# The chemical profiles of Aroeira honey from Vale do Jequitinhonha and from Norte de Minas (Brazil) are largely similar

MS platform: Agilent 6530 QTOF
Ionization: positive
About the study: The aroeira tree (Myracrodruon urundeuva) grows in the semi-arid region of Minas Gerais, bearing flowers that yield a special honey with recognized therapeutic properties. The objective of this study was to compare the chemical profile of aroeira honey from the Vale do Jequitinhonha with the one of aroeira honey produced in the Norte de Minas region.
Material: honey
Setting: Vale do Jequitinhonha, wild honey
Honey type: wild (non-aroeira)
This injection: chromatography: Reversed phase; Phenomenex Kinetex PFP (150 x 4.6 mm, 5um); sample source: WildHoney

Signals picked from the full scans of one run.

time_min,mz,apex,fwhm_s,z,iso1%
8.43,140.961,8.8e2,5,-,-
8.44,321.126,1.7e3,5,-,-
8.44,227.127,1.3e3,7,-,-
8.44,357.101,1.2e3,3,-,-
8.44,233.136,9.4e2,18,-,-
8.44,109.104,9.2e2,4,-,-
8.44,114.065,1.0e3,8,-,-
8.45,382.147,1.3e3,5,-,-
8.45,245.100,1.2e3,9,-,-
8.45,217.104,1.1e3,9,-,-
8.45,126.968,9.4e2,21,-,-
8.45,147.047,9.0e2,8,-,-
8.46,297.241,2.2e3,32,-,-
8.46,303.146,1.1e3,7,-,-
8.46,137.964,1.1e3,48,-,-
8.47,127.074,1.7e3,13,-,-
8.47,304.121,1.3e3,6,-,-
8.47,139.076,1.0e3,9,-,-
8.47,353.301,8.9e2,17,-,-
8.48,116.932,1.4e3,35,-,-
8.48,229.101,1.2e3,3,-,-
8.48,317.116,1.1e3,12,-,-
8.49,207.032,1.4e3,12,-,-
8.49,349.097,9.9e2,3,-,-
8.49,109.075,9.0e2,16,-,-
8.50,149.057,1.6e3,9,-,-
8.50,109.070,1.2e3,6,-,-
8.50,109.028,1.2e3,4,-,-
8.50,219.047,1.2e3,5,-,-
8.51,110.071,1.6e3,11,-,-
8.51,441.798,1.3e3,3,1,42
8.51,347.121,1.2e3,4,-,-
8.51,393.300,1.1e3,9,-,-
8.51,170.997,1.1e3,14,-,-
8.51,365.110,1.0e3,8,-,-
8.51,120.910,9.6e2,8,-,-
8.52,313.124,1.1e3,10,-,-
8.53,136.113,1.4e3,38,-,-
8.53,122.056,1.0e3,4,-,-
8.53,239.090,9.0e2,7,-,-
